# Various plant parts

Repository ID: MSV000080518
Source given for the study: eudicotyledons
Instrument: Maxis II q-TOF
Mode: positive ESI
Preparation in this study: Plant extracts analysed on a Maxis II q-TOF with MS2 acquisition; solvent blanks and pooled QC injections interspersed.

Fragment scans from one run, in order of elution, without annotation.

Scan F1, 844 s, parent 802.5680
313.273 : 100.00
589.483 : 70.07
333.242 : 45.41
259.205 : 31.59
349.238 : 20.56
507.402 : 17.79
547.438 : 14.16
590.490 : 13.55
275.199 : 13.10
467.376 : 12.79
314.278 : 11.49
571.471 : 10.55
587.471 : 10.39
291.194 : 7.89
241.195 : 7.58
133.102 : 6.53
217.158 : 6.40
239.239 : 6.33

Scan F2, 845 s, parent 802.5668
313.274 : 100.00
589.483 : 65.97
333.242 : 38.28
259.206 : 26.51
349.235 : 19.89
547.437 : 19.14
590.485 : 15.36
275.200 : 14.53
507.404 : 13.39
314.275 : 10.96
587.466 : 9.19
571.477 : 8.96
217.159 : 7.37
291.196 : 7.34
802.567 : 6.49
241.195 : 5.83
159.117 : 5.62
129.058 : 5.04

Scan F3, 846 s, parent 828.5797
615.498 : 100.00
337.272 : 56.59
335.257 : 45.73
491.374 : 37.33
229.144 : 36.23
489.361 : 27.93
616.501 : 19.95
261.221 : 15.89
492.374 : 11.88
351.250 : 9.89
597.482 : 9.16
313.268 : 8.91
828.576 : 8.27
155.109 : 8.25
353.270 : 8.18
339.289 : 7.19
333.244 : 7.17
243.213 : 7.15

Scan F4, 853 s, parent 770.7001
397.347 : 100.00
379.336 : 31.67
415.357 : 28.08
398.350 : 15.34
433.364 : 14.26
184.074 : 10.83
338.338 : 6.90
416.358 : 4.13
173.134 : 3.06
157.100 : 2.74
380.339 : 2.66
303.266 : 2.55
369.344 : 2.18
434.373 : 2.14
233.228 : 2.00
271.202 : 1.81
281.224 : 1.68
295.241 : 1.66

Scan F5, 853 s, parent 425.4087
88.076 : 100.00
191.180 : 15.80
109.103 : 8.76
149.136 : 8.24
407.361 : 7.03
123.117 : 6.97
217.194 : 5.32
177.163 : 5.13
192.183 : 4.75
135.118 : 4.36
215.182 : 4.12
203.180 : 4.10
175.147 : 3.98
147.115 : 3.91
201.163 : 3.74
189.158 : 3.51
137.131 : 3.37
205.191 : 3.27

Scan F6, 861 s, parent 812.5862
615.495 : 100.00
333.243 : 44.95
339.289 : 44.02
259.207 : 39.45
616.502 : 23.80
597.482 : 12.48
147.117 : 10.53
241.199 : 10.22
334.243 : 6.25
340.302 : 5.52
335.257 : 4.34
759.541 : 4.32
175.151 : 4.17
614.496 : 3.81
161.135 : 3.61
181.105 : 3.10
177.165 : 3.08
131.083 : 3.06

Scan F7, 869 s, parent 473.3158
473.317 : 100.00
417.256 : 67.24
361.190 : 25.85
418.257 : 9.06
457.363 : 8.97
109.104 : 4.91
362.193 : 4.42
173.129 : 4.28
125.094 : 4.24
148.119 : 3.48
383.334 : 3.38
143.107 : 3.32
439.365 : 3.20
455.392 : 3.12
159.115 : 3.03
203.183 : 3.00
107.084 : 2.94
397.338 : 2.91

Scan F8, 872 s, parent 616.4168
313.177 : 100.00
295.169 : 29.30
177.054 : 22.92
314.181 : 17.68
267.174 : 11.48
296.174 : 8.91
121.102 : 6.66
277.157 : 6.58
285.181 : 6.17
211.108 : 5.72
213.132 : 4.90
195.117 : 4.80
145.101 : 4.60
225.134 : 4.55
147.117 : 4.50
161.133 : 4.07
249.169 : 3.96
133.096 : 3.94

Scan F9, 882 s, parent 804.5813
313.271 : 100.00
507.401 : 56.84
335.256 : 52.05
591.494 : 48.75
261.222 : 47.68
269.172 : 15.01
508.401 : 12.66
351.254 : 12.56
592.499 : 12.43
314.280 : 11.83
573.486 : 9.83
81.072 : 7.50
336.262 : 7.37
413.211 : 6.11
149.134 : 5.08
161.133 : 5.06
262.223 : 5.06
277.217 : 5.06

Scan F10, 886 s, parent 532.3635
175.038 : 100.00
147.045 : 49.44
192.068 : 12.73
189.054 : 10.76
173.064 : 9.19
145.066 : 8.23
159.047 : 7.91
187.040 : 7.06
176.046 : 4.34
123.120 : 4.21
218.058 : 3.97
295.161 : 3.78
169.192 : 3.04
131.049 : 2.85
193.068 : 2.77
188.046 : 2.74
201.058 : 2.72
158.102 : 2.58

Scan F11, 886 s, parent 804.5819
313.272 : 100.00
591.497 : 65.38
261.219 : 50.63
335.256 : 50.24
507.405 : 46.00
467.375 : 41.70
351.256 : 19.03
314.280 : 18.10
229.143 : 14.90
592.500 : 14.23
508.399 : 13.90
269.171 : 13.28
804.578 : 9.61
573.483 : 9.17
262.229 : 8.45
277.211 : 8.45
243.206 : 7.24
373.183 : 6.78

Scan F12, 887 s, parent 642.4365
313.178 : 100.00
295.168 : 30.96
267.175 : 13.26
313.270 : 10.52
314.280 : 9.07
349.239 : 8.84
314.182 : 8.48
350.242 : 7.23
589.474 : 6.67
365.141 : 6.57
276.203 : 6.00
95.085 : 5.67
275.200 : 5.57
351.244 : 5.14
313.240 : 5.00
123.080 : 4.60
588.472 : 4.49
225.126 : 4.09

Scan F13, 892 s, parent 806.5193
313.179 : 100.00
295.169 : 44.90
277.216 : 23.49
267.175 : 17.81
149.096 : 15.14
314.182 : 11.99
107.050 : 10.12
225.125 : 7.26
277.158 : 6.96
571.376 : 6.88
275.199 : 6.59
285.181 : 5.18
239.177 : 4.87
461.269 : 4.86
335.256 : 4.41
249.172 : 4.30
278.216 : 4.27
123.081 : 4.15

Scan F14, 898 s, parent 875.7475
411.361 : 100.00
393.351 : 22.22
429.372 : 19.95
412.364 : 15.84
447.383 : 11.89
430.374 : 3.33
394.354 : 3.33
383.367 : 2.87
173.131 : 2.19
175.112 : 1.93
448.389 : 1.71
317.280 : 1.55
171.118 : 1.53
159.116 : 1.50
157.101 : 1.28

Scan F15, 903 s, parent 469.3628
469.365 : 100.00
433.367 : 86.52
434.369 : 44.73
415.355 : 19.81
416.357 : 9.36
435.369 : 8.97
403.354 : 6.40
433.423 : 4.79
408.367 : 3.81
191.179 : 3.70
181.085 : 3.30
433.291 : 3.17
207.132 : 3.12
176.154 : 3.02
137.058 : 2.99
111.119 : 2.91
135.117 : 2.81
220.146 : 2.75

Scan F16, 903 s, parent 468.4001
433.367 : 100.00
434.369 : 22.30
415.358 : 13.95
229.193 : 10.04
191.177 : 8.92
123.116 : 8.68
403.353 : 7.68
203.181 : 7.45
407.364 : 6.28
408.367 : 6.21
289.214 : 5.92
161.134 : 5.37
155.071 : 4.95
217.192 : 4.80
451.374 : 4.73
387.364 : 4.71
391.359 : 4.46
109.101 : 4.33

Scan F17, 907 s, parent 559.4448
229.196 : 100.00
257.219 : 73.63
409.386 : 68.80
441.324 : 64.84
146.073 : 64.04
167.118 : 60.81
239.161 : 60.01
173.131 : 58.42
125.132 : 56.01
207.089 : 56.01
313.180 : 55.22
213.169 : 51.22
215.103 : 50.43
289.218 : 49.60
313.286 : 49.60
166.130 : 48.81
222.134 : 48.02
424.459 : 48.02

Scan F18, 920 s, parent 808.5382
313.179 : 100.00
295.169 : 46.53
151.110 : 23.71
277.215 : 21.81
267.172 : 15.72
314.184 : 14.50
277.154 : 12.65
285.186 : 10.19
225.124 : 9.67
211.114 : 8.22
296.174 : 7.90
571.379 : 7.42
145.103 : 6.45
253.122 : 5.75
463.284 : 5.69
275.207 : 5.44
173.130 : 5.40
123.080 : 5.37

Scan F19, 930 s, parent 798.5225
798.515 : 100.00
145.098 : 9.20
337.257 : 8.78
161.132 : 7.99
336.260 : 7.83
338.264 : 7.68
165.162 : 6.62
215.178 : 6.57
618.502 : 6.57
616.486 : 5.73
203.183 : 5.26
262.224 : 5.10
215.147 : 4.68
441.368 : 4.52
107.086 : 3.99
119.093 : 3.78
125.063 : 3.78
215.130 : 3.78

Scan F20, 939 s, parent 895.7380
415.357 : 100.00
445.368 : 65.72
151.076 : 38.57
416.361 : 16.56
446.372 : 11.29
191.107 : 10.27
139.076 : 10.26
205.122 : 10.19
307.299 : 9.05
289.286 : 7.23
177.090 : 5.90
165.090 : 5.90
219.138 : 3.78
427.354 : 3.16
193.086 : 3.05
463.379 : 3.03
221.120 : 2.89
152.078 : 2.19

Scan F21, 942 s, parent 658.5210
227.127 : 100.00
313.270 : 45.19
351.251 : 31.05
183.101 : 19.48
589.487 : 13.45
314.277 : 12.38
277.217 : 11.04
483.362 : 9.62
228.132 : 8.76
189.116 : 6.64
523.398 : 6.12
99.081 : 5.43
105.069 : 5.41
147.118 : 5.41
491.403 : 5.19
161.134 : 4.74
323.251 : 4.68
267.157 : 4.50

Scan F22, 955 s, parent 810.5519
313.177 : 100.00
295.168 : 40.72
267.175 : 18.91
151.109 : 10.69
175.134 : 9.45
573.389 : 7.59
296.170 : 7.48
314.179 : 7.06
225.125 : 6.57
279.230 : 6.13
159.115 : 5.76
249.161 : 5.74
277.213 : 5.01
277.155 : 4.92
135.117 : 4.59
253.117 : 4.52
117.090 : 4.50
239.113 : 4.34

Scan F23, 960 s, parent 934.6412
749.423 : 100.00
527.298 : 89.40
693.360 : 81.69
934.637 : 75.44
637.298 : 55.18
471.236 : 52.39
581.236 : 41.70
750.424 : 34.89
415.172 : 33.74
731.411 : 23.56
805.484 : 23.55
694.364 : 22.52
583.363 : 18.49
675.350 : 18.38
219.174 : 16.33
639.422 : 14.10
528.300 : 14.03
638.307 : 11.58

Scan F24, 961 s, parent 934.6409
749.423 : 100.00
527.299 : 76.90
693.361 : 75.59
934.637 : 62.60
637.300 : 55.96
471.237 : 51.22
581.236 : 34.57
750.426 : 32.01
415.175 : 30.86
805.485 : 24.93
731.412 : 19.52
694.362 : 17.15
583.361 : 15.81
528.300 : 15.22
219.173 : 13.62
638.305 : 12.84
675.352 : 12.72
639.426 : 12.55

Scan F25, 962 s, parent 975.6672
975.656 : 100.00
335.261 : 30.37
107.089 : 27.86
202.099 : 21.52
187.054 : 18.57
79.056 : 17.72
95.089 : 16.03
186.143 : 14.56
109.103 : 14.14
116.906 : 14.14
211.061 : 14.14
261.106 : 14.14
127.043 : 13.93
81.044 : 13.71
145.101 : 13.29
207.066 : 13.29
135.084 : 12.45
153.093 : 12.45

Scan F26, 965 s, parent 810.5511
313.178 : 100.00
295.168 : 29.66
314.182 : 12.38
267.174 : 12.04
149.095 : 6.83
277.157 : 5.23
225.125 : 4.27
107.048 : 3.85
575.406 : 3.15
285.182 : 2.84
253.123 : 2.72
461.269 : 2.72
296.170 : 2.28
255.136 : 2.26
268.175 : 2.07
211.109 : 2.06
155.108 : 1.99
207.116 : 1.90

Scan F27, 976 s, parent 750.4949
297.184 : 100.00
131.049 : 30.03
269.189 : 26.76
357.206 : 22.73
255.173 : 20.43
279.171 : 15.67
255.137 : 13.83
251.177 : 13.61
237.124 : 8.21
209.130 : 7.11
315.195 : 5.63
213.162 : 5.60
213.131 : 5.13
199.108 : 4.53
201.126 : 4.51
227.143 : 4.24
215.143 : 4.20
298.188 : 4.17

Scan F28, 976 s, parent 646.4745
646.472 : 100.00
518.397 : 62.25
628.457 : 59.65
627.454 : 44.01
507.368 : 39.94
223.128 : 36.42
335.253 : 33.11
519.397 : 31.05
559.391 : 25.83
138.029 : 25.41
550.384 : 23.97
407.279 : 23.34
119.084 : 23.06
517.387 : 21.34
409.255 : 20.52
230.036 : 18.31
551.381 : 15.97
410.264 : 15.36

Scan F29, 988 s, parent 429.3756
429.375 : 100.00
165.092 : 32.79
163.112 : 6.81
205.122 : 3.74
219.138 : 2.88
191.106 : 2.31
166.095 : 2.20
177.091 : 2.16
233.153 : 1.77
411.364 : 1.76
289.217 : 1.57
149.096 : 1.48
303.230 : 1.45
175.111 : 1.40
275.201 : 1.17
401.341 : 1.15
247.168 : 1.10
201.127 : 1.07

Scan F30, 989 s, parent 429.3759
429.376 : 100.00
165.092 : 24.48
163.112 : 5.26
205.123 : 2.97
219.137 : 2.07
166.094 : 1.79
177.092 : 1.64
191.108 : 1.62
411.363 : 1.47
233.154 : 1.45
175.111 : 1.20
303.231 : 1.09
401.341 : 1.04
289.217 : 1.03
149.097 : 1.00
317.248 : 0.93
275.200 : 0.91
247.169 : 0.71

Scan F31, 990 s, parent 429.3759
429.376 : 100.00
165.092 : 29.03
163.112 : 6.26
205.123 : 3.32
219.137 : 2.59
191.106 : 2.31
166.094 : 2.07
411.361 : 1.77
177.091 : 1.68
303.230 : 1.58
289.216 : 1.58
233.152 : 1.46
401.340 : 1.36
175.112 : 1.31
149.096 : 1.27
275.200 : 1.10
247.169 : 1.06
317.247 : 1.01

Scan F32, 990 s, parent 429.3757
429.375 : 100.00
165.092 : 39.09
163.112 : 9.23
205.122 : 4.57
219.138 : 3.42
166.094 : 2.81
177.090 : 2.53
191.106 : 2.51
233.153 : 2.17
175.112 : 1.98
303.232 : 1.91
289.216 : 1.89
149.096 : 1.85
411.362 : 1.44
247.168 : 1.42
275.199 : 1.39
401.340 : 1.34
201.127 : 1.34

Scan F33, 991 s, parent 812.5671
313.179 : 100.00
295.169 : 31.40
314.182 : 15.38
267.176 : 11.74
277.155 : 5.73
151.112 : 5.62
296.172 : 5.27
575.405 : 5.07
211.110 : 3.99
133.101 : 3.32
253.127 : 3.23
463.279 : 2.83
171.077 : 2.81
225.127 : 2.78
155.106 : 2.75
557.397 : 2.69
159.083 : 2.51
197.135 : 2.19

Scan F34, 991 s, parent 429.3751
429.375 : 100.00
165.092 : 29.30
163.113 : 6.17
205.123 : 3.56
219.138 : 2.29
166.094 : 1.80
191.106 : 1.69
149.097 : 1.65
177.089 : 1.50
411.363 : 1.50
175.113 : 1.46
303.234 : 1.34
233.152 : 1.24
247.169 : 1.15
275.199 : 1.15
289.218 : 1.00
317.247 : 0.98
201.130 : 0.98

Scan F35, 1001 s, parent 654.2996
109.099 : 100.00
133.102 : 75.61
161.135 : 73.22
143.084 : 64.81
135.113 : 62.42
229.143 : 61.97
105.070 : 57.28
173.115 : 54.92
175.155 : 53.04
333.246 : 52.10
137.140 : 48.83
149.092 : 48.35
149.136 : 47.90
275.200 : 47.90
97.067 : 47.41
223.128 : 47.41
481.406 : 46.02
637.475 : 45.54

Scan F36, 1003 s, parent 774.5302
295.167 : 100.00
267.172 : 48.90
313.178 : 45.90
149.095 : 20.36
296.172 : 13.85
573.389 : 13.59
225.126 : 13.31
253.122 : 11.85
277.158 : 10.41
555.376 : 9.86
239.178 : 9.52
107.049 : 9.19
211.113 : 9.06
237.125 : 8.00
297.185 : 7.10
279.173 : 6.81
227.103 : 6.12
255.140 : 5.91

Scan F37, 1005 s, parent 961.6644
341.303 : 100.00
335.257 : 84.91
620.534 : 46.66
261.220 : 44.73
619.527 : 42.46
336.259 : 40.60
342.307 : 36.38
602.521 : 25.46
601.516 : 25.02
262.225 : 12.68
163.059 : 8.91
621.538 : 7.62
243.207 : 7.50
145.048 : 4.91
91.039 : 4.31
149.139 : 4.08
85.030 : 3.17
123.117 : 3.05

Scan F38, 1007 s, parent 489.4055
489.405 : 100.00
431.348 : 8.81
413.384 : 8.41
430.378 : 7.76
455.357 : 7.43
432.356 : 5.96
365.363 : 5.80
105.076 : 5.39
302.259 : 5.22
175.143 : 5.14
199.106 : 5.06
380.320 : 4.82
218.164 : 4.57
464.326 : 4.57
327.252 : 4.49
472.349 : 4.49
277.183 : 4.41
475.439 : 4.41

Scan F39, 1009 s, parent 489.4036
489.403 : 100.00
431.350 : 22.12
432.355 : 5.49
430.375 : 4.75
437.344 : 3.73
247.209 : 3.55
135.124 : 3.41
471.354 : 3.34
415.378 : 3.16
395.356 : 2.81
229.185 : 2.74
355.213 : 2.64
189.166 : 2.50
127.074 : 2.22
161.154 : 2.15
227.175 : 2.15
133.098 : 2.08
395.289 : 2.08

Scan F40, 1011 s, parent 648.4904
648.487 : 100.00
559.395 : 72.80
518.393 : 66.41
560.398 : 55.71
519.396 : 36.96
630.478 : 35.52
629.469 : 28.74
613.481 : 24.67
550.388 : 22.69
223.131 : 20.10
335.255 : 17.14
517.387 : 17.14
211.056 : 16.76
507.360 : 15.52
407.281 : 15.10
277.212 : 14.59
337.276 : 13.59
508.370 : 12.28

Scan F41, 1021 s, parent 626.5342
313.273 : 100.00
335.254 : 82.52
261.219 : 69.87
573.485 : 63.77
243.211 : 23.11
591.501 : 17.33
574.494 : 12.49
336.261 : 9.39
262.226 : 9.30
163.148 : 9.06
314.277 : 9.06
317.244 : 8.49
149.131 : 8.43
95.087 : 7.79
123.118 : 6.85
177.162 : 6.85
135.114 : 6.22
173.130 : 6.02

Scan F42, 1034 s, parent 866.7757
425.378 : 100.00
407.366 : 40.87
426.379 : 21.00
442.404 : 16.11
177.163 : 15.31
195.175 : 9.78
408.370 : 6.95
189.163 : 6.46
203.179 : 5.77
191.180 : 5.20
443.406 : 3.36
217.195 : 3.00
231.209 : 2.93
109.103 : 2.27
245.224 : 2.22
95.086 : 2.09
299.273 : 1.95
127.110 : 1.75

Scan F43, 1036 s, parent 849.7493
425.378 : 100.00
407.367 : 51.42
177.164 : 20.74
426.381 : 17.37
408.369 : 10.52
203.179 : 9.20
189.163 : 9.18
191.179 : 7.81
195.174 : 7.63
217.195 : 5.26
299.272 : 3.82
231.210 : 3.81
257.226 : 3.44
109.101 : 3.37
219.210 : 3.35
245.226 : 3.28
221.189 : 3.00
205.195 : 2.98

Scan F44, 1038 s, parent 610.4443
205.086 : 100.00
593.417 : 39.28
469.370 : 32.06
137.058 : 10.93
206.091 : 10.13
470.368 : 6.49
245.115 : 6.18
219.104 : 6.10
261.145 : 5.21
594.426 : 5.07
287.164 : 4.62
327.118 : 4.44
177.089 : 3.87
457.362 : 3.40
191.071 : 3.34
175.073 : 3.13
411.358 : 3.10
149.094 : 2.90

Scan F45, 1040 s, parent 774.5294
313.180 : 100.00
295.167 : 18.14
314.184 : 10.35
267.174 : 6.48
149.095 : 4.86
184.075 : 3.68
285.183 : 3.40
277.157 : 3.17
237.126 : 2.73
253.120 : 2.68
199.113 : 2.57
251.141 : 2.32
249.164 : 2.31
757.490 : 2.30
255.135 : 2.17
296.174 : 2.16
123.085 : 2.04
159.121 : 1.95

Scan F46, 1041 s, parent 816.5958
313.179 : 100.00
295.168 : 60.84
267.173 : 14.90
314.181 : 14.32
225.125 : 7.30
211.111 : 6.16
575.400 : 5.81
277.155 : 5.70
296.176 : 4.73
95.085 : 4.65
239.106 : 4.62
285.178 : 4.46
237.125 : 4.06
117.089 : 3.87
313.234 : 3.81
253.122 : 3.46
467.311 : 3.35
576.406 : 3.04

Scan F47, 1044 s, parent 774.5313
313.179 : 100.00
295.167 : 16.15
314.183 : 12.98
267.173 : 5.70
149.095 : 4.29
573.395 : 2.78
296.171 : 2.31
757.503 : 2.11
184.074 : 2.05
107.050 : 1.90
285.182 : 1.88
277.161 : 1.77
283.164 : 1.39
225.127 : 1.21
255.141 : 1.14
253.118 : 1.11
213.129 : 1.10
237.123 : 1.07

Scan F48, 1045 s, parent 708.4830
313.179 : 100.00
295.167 : 27.39
267.175 : 10.46
314.183 : 9.66
313.236 : 4.95
285.184 : 4.88
277.156 : 4.44
253.117 : 3.60
213.125 : 2.66
239.177 : 2.66
183.120 : 2.29
296.171 : 2.28
171.079 : 2.23
225.122 : 2.22
417.205 : 2.13
135.123 : 2.11
163.115 : 1.86
147.084 : 1.76

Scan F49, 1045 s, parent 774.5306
313.179 : 100.00
295.168 : 15.16
314.182 : 12.18
149.095 : 6.27
267.173 : 4.91
107.049 : 2.67
573.394 : 2.64
277.157 : 2.64
285.183 : 2.14
757.499 : 1.97
255.137 : 1.96
461.266 : 1.91
296.170 : 1.83
253.119 : 1.82
225.125 : 1.78
199.110 : 1.18
207.117 : 1.18
211.113 : 1.18

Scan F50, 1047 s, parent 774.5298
313.179 : 100.00
295.168 : 14.22
314.182 : 12.51
267.173 : 4.22
149.096 : 3.85
573.392 : 3.54
757.502 : 2.64
285.183 : 2.33
277.157 : 2.29
461.268 : 2.02
107.048 : 1.95
296.172 : 1.73
253.120 : 1.64
225.126 : 1.59
255.136 : 1.51

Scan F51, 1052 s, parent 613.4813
613.486 : 100.00
149.134 : 28.98
313.272 : 27.73
333.240 : 16.93
314.276 : 16.61
323.218 : 15.78
327.286 : 15.48
577.482 : 15.26
147.118 : 14.75
133.105 : 13.18
579.529 : 12.98
123.115 : 11.94
131.084 : 11.94
138.132 : 11.74
85.099 : 11.11
97.065 : 10.80
109.101 : 10.69
433.291 : 10.69

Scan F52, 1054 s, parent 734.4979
313.178 : 100.00
295.168 : 18.62
314.184 : 14.18
267.172 : 7.35
417.201 : 4.59
296.172 : 3.24
277.161 : 3.18
249.165 : 3.04
577.423 : 2.94
225.124 : 2.75
105.033 : 2.60
135.078 : 2.47
255.138 : 2.42
149.132 : 2.11
237.132 : 1.97
207.117 : 1.86
163.110 : 1.85
211.110 : 1.78

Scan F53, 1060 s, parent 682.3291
207.138 : 100.00
137.135 : 31.18
107.087 : 25.29
149.095 : 22.40
165.129 : 20.43
133.106 : 18.88
189.124 : 13.42
166.125 : 12.28
441.379 : 11.97
95.084 : 11.77
147.114 : 11.77
171.118 : 11.46
180.185 : 11.46
109.099 : 11.35
133.083 : 11.25
123.085 : 10.83
135.115 : 10.22
533.420 : 9.59

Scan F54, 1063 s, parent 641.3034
267.267 : 100.00
340.002 : 45.61
641.309 : 22.33
95.085 : 21.47
313.272 : 14.34
123.118 : 12.82
137.130 : 10.89
423.362 : 7.50
83.086 : 6.80
111.118 : 6.23
341.298 : 5.69
409.375 : 5.61
109.102 : 5.57
267.214 : 5.24
147.121 : 5.20
81.072 : 5.16
99.118 : 5.08
259.209 : 5.08

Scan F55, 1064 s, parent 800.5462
313.180 : 100.00
295.168 : 13.94
314.182 : 11.43
175.112 : 6.52
783.510 : 2.97
267.175 : 2.79
133.065 : 2.75
407.361 : 2.56
175.133 : 2.19
573.396 : 2.10
277.153 : 2.00
441.371 : 1.81
574.402 : 1.40
487.284 : 1.37
209.132 : 1.26
285.178 : 1.24
123.082 : 1.22
253.118 : 1.13

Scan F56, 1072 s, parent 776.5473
313.179 : 100.00
295.168 : 18.05
314.182 : 10.61
267.173 : 6.42
151.111 : 4.77
225.128 : 2.65
285.182 : 2.44
277.158 : 2.39
255.135 : 2.10
573.385 : 2.05
759.525 : 1.75
463.287 : 1.60
253.124 : 1.25

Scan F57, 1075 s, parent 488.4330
430.380 : 100.00
431.381 : 16.35
430.440 : 6.84
488.434 : 5.43
471.336 : 3.02
470.333 : 2.13
408.363 : 1.99
177.058 : 1.88
260.891 : 1.88
317.321 : 1.88
299.215 : 1.86
105.072 : 1.80
135.114 : 1.77
381.197 : 1.77
195.065 : 1.61
177.127 : 1.50
107.060 : 1.44
326.171 : 1.41

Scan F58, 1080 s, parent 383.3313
383.335 : 100.00
161.132 : 58.94
203.179 : 52.78
175.147 : 33.74
365.318 : 26.46
191.178 : 22.23
109.103 : 20.79
217.194 : 19.57
189.162 : 17.13
119.085 : 15.19
135.117 : 13.75
147.117 : 13.67
81.070 : 13.17
173.130 : 13.10
121.102 : 12.16
201.163 : 12.16
255.205 : 11.66
327.299 : 11.30

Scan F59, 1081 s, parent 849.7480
425.376 : 100.00
407.367 : 28.34
426.382 : 21.44
177.164 : 20.37
231.209 : 18.84
163.148 : 18.32
245.226 : 10.02
299.272 : 8.45
408.371 : 6.93
195.171 : 5.96
175.143 : 3.99
203.181 : 3.96
109.102 : 3.63
217.191 : 3.50
191.175 : 3.12
205.198 : 2.99
271.243 : 2.90
217.209 : 2.64

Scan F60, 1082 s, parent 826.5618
313.178 : 100.00
314.182 : 12.89
295.166 : 11.40
201.127 : 8.17
573.389 : 3.62
107.087 : 2.82
296.172 : 2.66
267.171 : 2.52
809.535 : 2.19
513.295 : 1.98
285.181 : 1.90
277.156 : 1.76
255.138 : 1.73
171.120 : 1.44
253.126 : 1.43
337.282 : 1.29
131.049 : 1.27
217.119 : 1.24
